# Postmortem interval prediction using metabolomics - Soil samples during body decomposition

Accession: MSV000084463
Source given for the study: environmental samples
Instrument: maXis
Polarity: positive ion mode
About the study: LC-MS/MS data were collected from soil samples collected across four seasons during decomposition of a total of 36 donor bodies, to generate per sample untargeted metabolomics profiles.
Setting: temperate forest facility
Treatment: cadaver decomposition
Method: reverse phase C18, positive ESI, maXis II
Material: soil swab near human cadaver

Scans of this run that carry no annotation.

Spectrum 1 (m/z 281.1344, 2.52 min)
95.085 [6]
99.044 [6]
151.118 [6]
181.089 [10]
183.082 [5]
201.099 [5]
207.089 [5]
212.102 [6]
247.248 [7]
263.074 [8]
265.087 [5]
265.141 [26]
265.241 [5]
281.136 [100]

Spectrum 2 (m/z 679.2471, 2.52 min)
231.050 [3]
241.044 [2]
243.103 [2]
270.023 [2]
291.145 [2]
337.102 [45]
338.111 [9]
339.112 [2]
364.135 [2]
365.135 [100]
366.137 [14]
367.152 [3]
521.134 [3]
676.953 [2]

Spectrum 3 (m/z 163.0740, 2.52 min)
105.006 [8]
105.035 [24]
107.911 [2]
123.087 [8]
163.072 [100]

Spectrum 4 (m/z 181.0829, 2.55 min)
93.070 [14]
95.042 [23]
107.095 [22]
123.088 [31]
134.058 [20]
135.074 [21]
153.091 [21]
157.960 [9]
159.965 [13]
181.084 [100]

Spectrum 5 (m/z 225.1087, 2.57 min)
119.082 [5]
127.066 [6]
135.121 [7]
139.077 [5]
143.107 [5]
161.098 [5]
167.102 [6]
179.102 [6]
179.120 [9]
181.137 [5]
191.093 [6]
207.138 [17]
209.110 [9]
225.109 [100]

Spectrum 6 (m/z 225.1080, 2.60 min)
99.030 [100]
101.019 [65]
140.042 [62]
143.094 [77]
149.060 [64]
160.899 [49]
160.994 [61]
165.040 [51]
165.127 [63]
173.135 [52]
178.101 [74]
179.113 [60]
181.068 [51]
223.097 [51]

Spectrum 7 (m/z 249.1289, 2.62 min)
93.074 [16]
111.079 [21]
157.086 [50]
167.090 [15]
171.120 [17]
175.094 [85]
180.086 [18]
213.042 [17]
213.091 [45]
213.121 [17]
231.076 [30]
231.120 [100]
232.075 [17]
232.131 [22]

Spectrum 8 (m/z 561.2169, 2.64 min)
213.040 [18]
231.063 [8]
231.098 [7]
245.069 [8]
249.065 [18]
321.129 [9]
337.071 [11]
337.109 [17]
365.139 [8]
385.161 [14]
387.057 [15]
387.134 [100]
388.127 [12]
405.119 [7]

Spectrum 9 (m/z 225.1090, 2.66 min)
97.026 [38]
99.045 [100]
105.031 [43]
107.089 [40]
108.991 [34]
111.042 [38]
133.100 [69]
143.103 [60]
184.108 [49]
189.126 [41]
190.133 [49]
191.137 [37]
207.107 [35]
209.151 [90]

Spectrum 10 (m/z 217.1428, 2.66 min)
95.083 [11]
97.111 [4]
107.091 [6]
123.074 [7]
125.101 [12]
181.131 [11]
195.047 [13]
197.011 [17]
214.151 [12]
215.023 [3]
217.144 [100]

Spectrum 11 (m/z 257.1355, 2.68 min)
97.024 [9]
97.065 [10]
99.054 [12]
160.043 [13]
187.077 [8]
202.986 [8]
205.081 [8]
214.996 [13]
221.144 [15]
223.144 [10]
232.982 [8]
233.050 [11]
239.125 [14]
257.139 [100]

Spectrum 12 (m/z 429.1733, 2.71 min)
133.051 [8]
158.063 [9]
173.095 [12]
179.058 [8]
181.076 [13]
189.080 [8]
201.082 [13]
207.100 [7]
219.086 [7]
221.120 [7]
233.114 [40]
234.117 [11]
251.126 [100]
252.125 [15]

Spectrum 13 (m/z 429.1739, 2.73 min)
97.027 [20]
104.100 [20]
133.050 [67]
179.048 [26]
189.086 [43]
201.077 [25]
220.114 [19]
221.128 [24]
225.070 [19]
233.119 [37]
251.122 [100]
252.112 [18]
252.138 [31]
275.132 [19]

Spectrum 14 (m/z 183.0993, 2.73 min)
99.036 [13]
123.019 [18]
123.045 [16]
123.076 [15]
127.064 [12]
147.055 [10]
147.122 [12]
155.071 [21]
159.968 [26]
164.068 [13]
165.123 [17]
170.035 [10]
174.058 [13]
183.097 [100]

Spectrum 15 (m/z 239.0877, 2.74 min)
91.042 [12]
95.054 [12]
105.062 [9]
125.097 [14]
137.088 [11]
150.092 [6]
163.077 [48]
165.042 [11]
175.072 [9]
181.087 [7]
195.055 [7]
220.103 [2]
221.116 [14]
239.088 [100]

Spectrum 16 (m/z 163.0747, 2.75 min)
105.033 [23]
106.736 [5]
163.072 [100]

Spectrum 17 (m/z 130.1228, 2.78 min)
88.955 [5]
130.121 [100]

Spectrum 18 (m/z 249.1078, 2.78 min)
105.071 [10]
117.071 [9]
127.102 [12]
159.063 [9]
159.079 [11]
167.047 [14]
170.057 [13]
173.112 [10]
185.094 [11]
221.112 [9]
231.010 [12]
233.114 [20]
233.156 [9]
249.108 [100]

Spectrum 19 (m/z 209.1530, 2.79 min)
95.084 [27]
97.983 [17]
105.039 [20]
109.073 [32]
109.101 [20]
119.083 [21]
127.078 [16]
149.063 [100]
151.113 [22]
168.143 [19]
190.095 [24]
192.112 [31]
207.012 [20]
209.150 [64]

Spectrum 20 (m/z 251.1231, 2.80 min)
97.103 [4]
107.085 [4]
125.096 [3]
147.084 [4]
160.992 [3]
177.091 [3]
179.000 [3]
193.123 [3]
211.082 [3]
233.112 [10]
233.156 [3]
235.139 [4]
249.159 [3]
251.124 [100]

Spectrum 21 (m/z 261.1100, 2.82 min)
105.030 [10]
159.967 [12]
165.086 [10]
179.113 [11]
185.153 [10]
189.089 [14]
195.056 [11]
207.098 [10]
208.073 [10]
214.104 [11]
221.054 [14]
223.097 [11]
243.105 [14]
261.114 [100]

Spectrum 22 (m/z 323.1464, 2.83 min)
107.089 [8]
157.094 [10]
165.023 [10]
204.062 [9]
214.183 [9]
262.070 [8]
262.142 [9]
263.133 [10]
265.257 [11]
283.258 [10]
283.282 [11]
305.129 [9]
319.047 [11]
323.146 [100]

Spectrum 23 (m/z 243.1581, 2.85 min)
85.068 [26]
125.101 [28]
141.081 [36]
143.105 [100]
179.141 [25]
183.101 [53]
205.041 [23]
207.100 [35]
207.135 [26]
208.146 [48]
209.115 [45]
214.965 [23]
215.021 [30]
225.120 [28]

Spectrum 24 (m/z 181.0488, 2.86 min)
98.033 [2]
98.992 [3]
105.031 [2]
107.074 [2]
123.970 [2]
125.061 [2]
129.045 [1]
139.083 [2]
153.051 [7]
166.031 [3]
171.066 [4]
181.047 [100]

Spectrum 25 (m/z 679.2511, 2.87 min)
181.048 [4]
337.033 [3]
337.105 [52]
338.108 [11]
339.106 [3]
339.145 [2]
365.133 [100]
366.110 [9]
366.142 [20]
367.112 [3]
367.149 [5]
367.172 [7]
369.221 [3]
397.171 [3]

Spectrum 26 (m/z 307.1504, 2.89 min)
85.016 [9]
105.034 [14]
107.083 [9]
147.079 [10]
227.155 [9]
233.071 [9]
249.098 [10]
253.082 [9]
289.047 [9]
304.985 [14]
305.094 [9]
305.117 [21]
305.137 [22]
307.147 [100]

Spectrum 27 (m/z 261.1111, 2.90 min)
109.104 [7]
127.113 [9]
181.026 [10]
189.111 [16]
209.144 [15]
215.124 [9]
219.947 [8]
225.148 [11]
227.081 [8]
227.118 [35]
227.142 [35]
227.166 [100]
245.138 [36]
261.115 [90]

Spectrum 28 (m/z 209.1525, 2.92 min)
93.073 [22]
97.995 [21]
105.036 [31]
149.058 [100]
151.064 [27]
165.125 [33]
173.118 [22]
181.088 [21]
181.115 [24]
191.105 [27]
191.151 [27]
193.122 [22]
203.072 [27]
209.150 [90]

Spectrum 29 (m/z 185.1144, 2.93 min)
109.041 [6]
117.985 [5]
123.079 [8]
127.087 [6]
138.096 [6]
156.072 [4]
160.978 [4]
163.123 [5]
164.114 [3]
166.093 [5]
167.109 [3]
181.103 [3]
181.227 [4]
185.113 [100]

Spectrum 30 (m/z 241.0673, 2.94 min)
86.106 [26]
137.099 [27]
144.138 [32]
159.118 [21]
161.043 [32]
165.098 [31]
171.073 [21]
179.141 [22]
181.029 [24]
181.129 [21]
183.095 [24]
195.071 [30]
223.134 [54]
241.064 [100]

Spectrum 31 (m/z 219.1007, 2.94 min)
95.087 [10]
105.031 [26]
125.065 [10]
143.106 [8]
145.082 [10]
159.090 [8]
177.088 [9]
179.041 [9]
189.051 [13]
189.083 [10]
190.089 [11]
201.084 [23]
202.004 [8]
219.103 [100]

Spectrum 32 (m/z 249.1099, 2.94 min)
95.086 [13]
110.092 [13]
139.107 [19]
160.037 [15]
167.070 [15]
170.074 [19]
170.104 [17]
175.063 [18]
189.086 [28]
196.977 [13]
215.023 [15]
215.109 [21]
220.004 [12]
249.109 [100]

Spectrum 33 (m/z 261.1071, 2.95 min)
99.045 [24]
121.095 [22]
127.107 [31]
159.125 [22]
162.090 [24]
181.159 [22]
189.095 [22]
209.152 [25]
221.067 [24]
227.161 [100]
228.161 [27]
242.131 [22]
243.029 [24]
244.094 [23]

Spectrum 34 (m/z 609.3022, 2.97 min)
265.115 [2]
267.063 [3]
267.157 [100]
268.122 [4]
268.156 [16]
269.144 [3]
293.143 [3]
295.145 [2]
337.107 [5]
351.148 [2]
365.138 [10]
366.132 [6]
367.163 [4]
367.206 [4]

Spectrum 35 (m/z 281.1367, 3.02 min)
97.103 [15]
101.057 [15]
145.102 [12]
161.093 [15]
183.140 [19]
187.111 [12]
205.116 [13]
209.071 [18]
219.057 [16]
247.207 [13]
247.241 [13]
265.133 [16]
271.092 [12]
281.139 [100]

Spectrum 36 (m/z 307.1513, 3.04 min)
94.063 [2]
143.111 [2]
163.070 [2]
168.093 [2]
184.178 [2]
243.119 [2]
263.126 [2]
267.054 [2]
289.142 [5]
291.160 [2]
301.065 [2]
304.084 [2]
305.143 [4]
307.150 [100]

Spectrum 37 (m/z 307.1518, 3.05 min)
123.077 [3]
179.213 [2]
191.055 [1]
213.150 [2]
227.164 [2]
249.104 [2]
267.131 [2]
273.145 [2]
289.117 [3]
289.152 [3]
291.130 [2]
291.166 [2]
305.126 [7]
307.150 [100]

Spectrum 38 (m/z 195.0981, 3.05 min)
91.055 [7]
131.079 [13]
135.106 [8]
168.103 [4]
179.108 [6]
190.970 [4]
195.097 [100]

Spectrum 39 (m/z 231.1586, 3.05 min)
107.080 [61]
129.093 [54]
139.116 [54]
151.109 [48]
153.094 [50]
161.096 [63]
173.108 [51]
179.106 [99]
191.032 [43]
195.095 [48]
203.050 [38]
213.035 [39]
215.130 [100]
224.091 [63]

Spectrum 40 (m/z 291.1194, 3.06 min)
99.039 [5]
129.024 [5]
133.084 [4]
147.102 [5]
157.120 [6]
165.127 [4]
225.137 [5]
229.159 [6]
235.091 [7]
249.991 [6]
251.061 [4]
257.120 [7]
266.099 [5]
291.122 [100]

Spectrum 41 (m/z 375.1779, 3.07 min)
97.096 [7]
137.059 [7]
149.059 [22]
163.073 [16]
167.069 [21]
171.099 [17]
177.093 [43]
189.088 [16]
189.113 [100]
193.085 [57]
221.113 [14]
262.107 [7]
297.009 [7]
373.154 [7]

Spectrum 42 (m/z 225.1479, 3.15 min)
93.071 [20]
99.042 [10]
109.096 [9]
127.113 [10]
139.055 [11]
149.087 [18]
161.051 [10]
163.005 [11]
169.107 [12]
207.100 [11]
207.135 [62]
207.160 [30]
209.151 [33]
225.145 [100]

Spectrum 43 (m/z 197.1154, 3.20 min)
151.111 [15]
160.107 [16]
161.064 [16]
163.110 [11]
165.049 [11]
172.979 [15]
179.091 [10]
179.114 [13]
181.120 [12]
183.104 [14]
197.117 [100]

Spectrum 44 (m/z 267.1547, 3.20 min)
109.064 [6]
161.070 [6]
169.075 [6]
169.097 [5]
203.775 [6]
208.128 [6]
209.103 [9]
221.061 [5]
231.120 [6]
245.015 [8]
249.116 [22]
250.112 [5]
251.116 [7]
267.156 [100]

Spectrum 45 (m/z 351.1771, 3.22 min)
95.085 [6]
109.095 [5]
185.123 [5]
195.144 [7]
223.132 [6]
231.126 [6]
235.128 [5]
279.107 [6]
331.130 [5]
334.154 [5]
349.128 [10]
349.197 [20]
349.248 [5]
351.174 [100]

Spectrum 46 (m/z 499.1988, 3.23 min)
163.084 [75]
192.020 [64]
193.104 [78]
225.149 [59]
261.098 [86]
262.095 [60]
267.158 [100]
283.112 [84]
291.124 [53]
295.082 [80]
309.151 [56]
319.679 [53]
337.106 [69]
497.182 [88]

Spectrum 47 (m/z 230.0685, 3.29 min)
105.032 [100]
106.036 [26]
149.058 [15]
150.058 [29]
160.990 [53]
178.998 [21]
197.013 [44]
207.052 [17]
208.064 [12]
212.081 [12]
212.150 [14]
215.018 [54]
225.054 [14]
230.069 [72]

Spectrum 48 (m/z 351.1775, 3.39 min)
121.098 [5]
205.084 [5]
209.072 [7]
233.106 [5]
235.095 [31]
293.132 [9]
307.120 [6]
307.145 [7]
329.105 [5]
333.145 [5]
333.201 [19]
349.162 [35]
349.207 [24]
351.174 [100]

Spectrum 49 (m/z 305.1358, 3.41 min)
95.040 [5]
105.034 [4]
159.060 [4]
165.093 [5]
175.095 [6]
175.133 [6]
229.151 [5]
257.042 [5]
265.140 [5]
288.164 [6]
289.181 [5]
295.061 [4]
303.119 [4]
305.133 [100]

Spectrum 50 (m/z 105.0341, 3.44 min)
75.945 [18]
77.040 [20]
105.031 [100]

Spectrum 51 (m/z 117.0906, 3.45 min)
87.046 [7]
89.059 [12]
89.107 [7]
117.093 [100]

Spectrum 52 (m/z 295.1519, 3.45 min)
109.057 [5]
175.107 [6]
215.027 [5]
230.164 [5]
231.071 [6]
237.144 [5]
241.144 [6]
261.159 [7]
267.025 [7]
277.147 [6]
277.168 [11]
293.127 [9]
293.178 [7]
295.151 [100]

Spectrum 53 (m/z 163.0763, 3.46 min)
105.036 [37]
139.011 [6]
163.073 [100]

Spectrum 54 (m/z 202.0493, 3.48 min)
111.119 [73]
114.036 [70]
141.099 [87]
142.103 [55]
160.985 [100]
184.135 [48]

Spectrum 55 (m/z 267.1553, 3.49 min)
165.093 [5]
166.073 [5]
173.101 [6]
181.092 [7]
204.089 [5]
209.189 [7]
222.921 [6]
225.123 [6]
233.162 [5]
249.095 [5]
249.153 [15]
251.154 [5]
251.203 [5]
267.154 [100]

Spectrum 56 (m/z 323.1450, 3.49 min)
81.071 [15]
105.025 [17]
119.088 [16]
181.087 [15]
201.041 [16]
219.105 [16]
287.177 [18]
287.199 [19]
305.178 [15]
305.205 [16]
307.097 [15]
321.141 [29]
321.166 [38]
323.143 [100]

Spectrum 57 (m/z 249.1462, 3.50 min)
123.085 [59]
167.042 [55]
175.087 [72]
178.163 [55]
192.129 [100]
206.082 [18]
228.161 [48]
231.160 [75]
233.089 [76]
233.114 [80]
233.139 [48]

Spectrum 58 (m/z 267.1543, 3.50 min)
85.072 [5]
111.111 [4]
113.060 [5]
145.018 [4]
153.092 [5]
191.142 [3]
207.070 [4]
207.102 [5]
225.120 [4]
243.107 [3]
249.133 [9]
249.193 [5]
250.150 [6]
267.157 [100]

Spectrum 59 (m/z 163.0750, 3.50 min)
105.037 [23]
145.091 [11]
153.026 [12]
163.077 [100]

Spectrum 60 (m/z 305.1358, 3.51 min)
101.060 [70]
105.035 [100]
151.116 [67]
173.112 [68]
193.096 [60]
197.077 [55]
221.070 [56]
257.191 [81]
265.103 [56]
281.081 [52]
286.127 [64]
287.116 [51]
303.108 [89]
303.166 [51]
